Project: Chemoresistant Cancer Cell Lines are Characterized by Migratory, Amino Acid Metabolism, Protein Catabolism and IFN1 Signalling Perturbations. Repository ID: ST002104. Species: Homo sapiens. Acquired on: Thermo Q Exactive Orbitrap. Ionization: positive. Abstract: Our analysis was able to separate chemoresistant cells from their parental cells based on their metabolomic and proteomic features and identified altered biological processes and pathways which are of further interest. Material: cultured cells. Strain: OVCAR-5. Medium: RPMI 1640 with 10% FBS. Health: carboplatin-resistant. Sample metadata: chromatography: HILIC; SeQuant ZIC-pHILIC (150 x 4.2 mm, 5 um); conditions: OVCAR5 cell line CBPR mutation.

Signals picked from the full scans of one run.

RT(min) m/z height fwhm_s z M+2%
3.42 705.5813 1.8e6 15 - -
3.42 769.5376 1.7e6 12 - -
3.42 356.2809 1.4e6 23 - -
3.42 680.5761 1.2e6 6 - -
3.42 657.5456 1.0e6 29 - -
3.43 772.6215 2.3e6 36 - -
3.43 375.3100 1.6e6 28 - -
3.43 362.2902 1.5e6 8 - -
3.43 668.6190 1.3e6 12 - -
3.43 282.2792 1.0e6 24 - -
3.43 96.8267 9.9e5 10 - -
3.43 396.2744 8.5e5 5 - -
3.43 167.1430 8.2e5 22 - -
3.43 322.8670 8.0e5 30 - -
3.43 409.3719 7.2e5 15 - -
3.45 421.3173 1.8e6 17 - -
3.45 691.5345 1.6e6 46 - -
3.45 707.5401 1.5e6 29 - -
3.45 394.3157 9.4e5 15 - -
3.45 729.5877 8.8e5 6 - -
3.46 789.6139 2.9e6 51 - -
3.46 432.3681 1.0e6 33 - -
3.46 260.1675 9.8e5 12 - -
3.46 425.2661 8.1e5 8 - -
3.46 316.1772 6.5e5 33 - -
3.46 524.3000 6.0e5 8 - -
3.46 311.1854 5.9e5 8 - -
3.48 659.5458 1.9e6 28 - -
3.48 359.1637 1.4e6 15 - -
3.48 330.2639 9.9e5 15 - -
3.48 742.5734 8.9e5 35 - -
3.48 284.2944 7.7e5 15 - -
3.48 406.3443 7.6e5 11 - -
3.48 702.5046 7.5e5 12 - -
3.49 144.9631 1.5e6 9 - -
3.49 730.5907 6.3e5 10 - -
3.51 675.5426 2.0e6 20 - -
3.51 370.2589 1.1e6 17 - -
3.51 276.1364 1.1e6 14 - -
3.51 835.6004 8.8e5 5 - -
3.51 219.1744 7.4e5 7 - -
3.51 329.2688 5.7e5 7 - -
3.52 264.2532 2.7e6 22 1 -
3.52 247.2267 2.6e6 18 - -
3.52 284.2219 1.6e6 20 - -
3.52 269.2111 9.9e5 23 - -
3.52 318.1546 7.6e5 10 - -
3.54 392.3367 1.4e6 21 - -
3.54 717.6144 1.0e6 48 - -
3.54 294.1518 8.2e5 7 - -
3.55 291.2165 2.0e6 14 - -
3.55 149.1326 8.4e5 21 - -
3.55 396.2742 7.8e5 6 - -
3.55 191.0856 6.3e5 9 - -
3.57 276.2170 1.4e6 16 - -
3.57 472.3766 1.0e6 25 - -
3.57 374.2359 7.9e5 8 - -
3.57 185.1539 7.4e5 19 - -
3.57 239.2368 7.4e5 38 - -
3.57 793.5933 7.1e5 5 - -
3.58 308.2431 2.0e6 18 1 -
3.58 347.1634 1.9e6 10 - -
3.58 773.6276 9.1e5 9 - -
3.58 265.1796 7.2e5 13 - -
3.58 331.2517 6.2e5 12 - -
3.58 684.5704 6.1e5 12 - -
3.60 300.2173 1.2e6 11 - -
3.60 145.0277 6.8e5 20 - -
3.60 232.1361 6.3e5 6 - -
3.61 158.0813 2.2e6 16 - -
3.61 739.6055 1.7e6 53 - -
3.61 209.1900 1.7e6 19 - -
3.61 630.5111 1.4e6 20 - -
3.61 289.2547 1.1e6 34 - -
3.61 249.1846 8.6e5 32 - -
3.61 397.2715 8.6e5 18 - -
3.63 447.3107 1.7e6 20 - -
3.63 651.5408 1.1e6 29 - -
3.63 372.2743 1.1e6 20 - -
3.63 244.2270 8.5e5 23 - -
3.63 146.9683 7.4e5 16 - -
3.63 679.5655 6.5e5 6 - -
3.63 218.1388 5.9e5 11 - -
3.63 109.1013 5.8e5 12 - -
3.64 272.1855 2.5e6 11 1 -
3.64 276.1257 1.1e6 8 - -
3.64 199.1691 6.2e5 15 - -
3.64 153.1273 5.5e5 13 - -
3.66 777.5801 7.7e5 5 - -
3.67 217.1797 1.7e6 13 - -
3.67 255.1589 1.5e6 9 - -
3.67 163.0754 1.2e6 15 - -
3.67 314.2772 1.0e6 15 - -
3.67 597.6384 9.2e5 14 - -
3.67 689.5779 8.3e5 10 - -
3.67 233.1747 6.5e5 9 - -
3.67 388.2282 6.1e5 8 - -
3.67 436.3546 5.8e5 16 - -
3.69 239.1277 1.9e6 15 - -
3.69 225.1486 1.0e6 12 - -
3.69 191.1794 9.4e5 33 - -
3.69 380.3370 8.6e5 22 - -
3.69 510.3570 6.6e5 6 - -
3.69 103.9589 6.6e5 27 - -
3.69 191.0856 5.4e5 7 - -
3.70 510.3918 2.6e6 29 1 -
3.70 239.1387 7.2e5 21 - -
3.70 87.3970 6.7e5 7 - -
3.72 711.5740 2.6e6 36 - -
3.72 434.3392 1.4e6 24 - -
3.72 525.3743 1.2e6 32 - -
3.72 272.1316 1.2e6 9 - -
3.72 683.5421 1.1e6 42 - -
3.72 378.3484 1.1e6 15 - -
3.72 204.1231 7.9e5 14 - -
3.72 350.3166 6.3e5 13 - -
3.73 322.8273 7.7e5 9 - -
3.75 158.1540 6.0e5 14 - -
3.76 517.3312 1.1e6 17 - -
3.76 480.3104 1.0e6 27 - -
3.76 508.7062 1.0e6 23 - -
3.76 692.5575 7.4e5 10 - -
3.76 219.1745 6.9e5 18 - -
3.78 508.3762 2.4e6 31 - -
3.78 729.5900 6.7e5 14 - -
3.78 278.1153 5.9e5 11 - -
3.79 562.4484 3.1e6 10 - -
3.79 145.1223 2.4e6 8 - -
3.79 561.4521 8.7e5 5 - -
3.79 169.1224 8.3e5 11 - -
3.79 815.6334 7.4e5 12 - -
3.81 133.0860 2.6e6 11 - -
3.81 89.0596 1.8e6 7 - -
3.81 590.4803 1.7e6 9 1 -
3.81 217.1071 1.6e6 8 - -
3.81 483.3641 1.6e6 25 - -
3.81 144.9726 1.4e6 32 - -
3.81 268.2120 8.0e5 17 - -
3.81 599.4018 7.2e5 14 - -
3.82 144.9666 1.4e6 16 - -
3.82 252.2169 1.1e6 11 - -
3.82 480.3450 1.1e6 30 - -
3.82 234.1334 6.9e5 14 - -
3.82 192.1385 6.4e5 28 - -
3.82 101.0961 6.0e5 5 - -
3.82 146.9645 5.6e5 14 - -
3.84 497.3433 2.6e6 26 - -
3.85 91.0546 2.1e6 21 - -
3.85 114.0372 1.7e6 12 - -
3.85 373.0618 1.3e6 14 - -
3.85 403.3051 9.9e5 19 - -
3.85 686.2296 8.7e5 5 - -
3.85 146.9604 6.0e5 7 - -
3.87 651.5383 9.7e5 6 - -
3.87 509.3801 9.7e5 29 - -
3.87 420.3320 8.5e5 18 - -
3.87 766.5711 6.8e5 7 - -
3.89 524.3710 3.2e6 33 - -
3.89 380.1635 2.6e6 12 - -
3.89 523.3598 1.6e6 33 - -
3.89 130.9665 1.1e6 27 - -
3.89 91.0520 7.0e5 43 - -
3.89 438.2974 5.6e5 27 - -
3.90 747.6035 1.7e6 8 1 -
3.90 307.1111 1.0e6 11 - -
3.90 680.5752 9.0e5 47 - -
3.90 691.1866 8.7e5 7 - -
3.90 163.1327 8.0e5 10 - -
3.90 597.6381 7.5e5 47 - -
3.90 228.1227 7.1e5 10 - -
3.92 341.2625 3.1e6 28 - -
3.92 211.0966 2.4e6 11 - -
3.92 149.0598 2.1e6 12 - -
3.92 773.5826 1.4e6 5 - -
3.92 338.1055 1.1e6 10 - -
3.92 715.3960 1.0e6 14 - -
3.92 288.2897 8.6e5 48 - -
3.93 239.1390 5.7e5 6 - -
3.95 679.5699 8.2e5 17 - -
3.95 144.9360 7.1e5 14 - -
3.95 214.0908 6.1e5 13 - -
3.95 692.5510 5.8e5 6 - -
3.96 213.0986 1.4e6 11 - -
3.96 219.0475 8.1e5 18 - -
3.96 811.6023 6.7e5 8 - -
3.98 744.5932 1.9e6 12 - -
3.98 236.0739 1.4e6 20 - -
3.98 146.9925 9.5e5 12 - -
3.98 501.7152 7.2e5 24 - -
3.98 237.1697 6.3e5 10 - -
3.99 520.3358 9.5e5 27 - -
3.99 494.3246 8.7e5 33 - -
3.99 145.0273 7.6e5 17 - -
3.99 338.3630 7.1e5 18 - -
3.99 239.1753 5.3e5 12 - -
4.01 467.3485 7.5e5 14 - -
4.02 204.1054 1.7e6 20 - -
4.02 144.9381 7.9e5 5 - -
4.05 642.6025 1.4e6 65 - -
4.07 331.1085 3.5e6 18 1 -
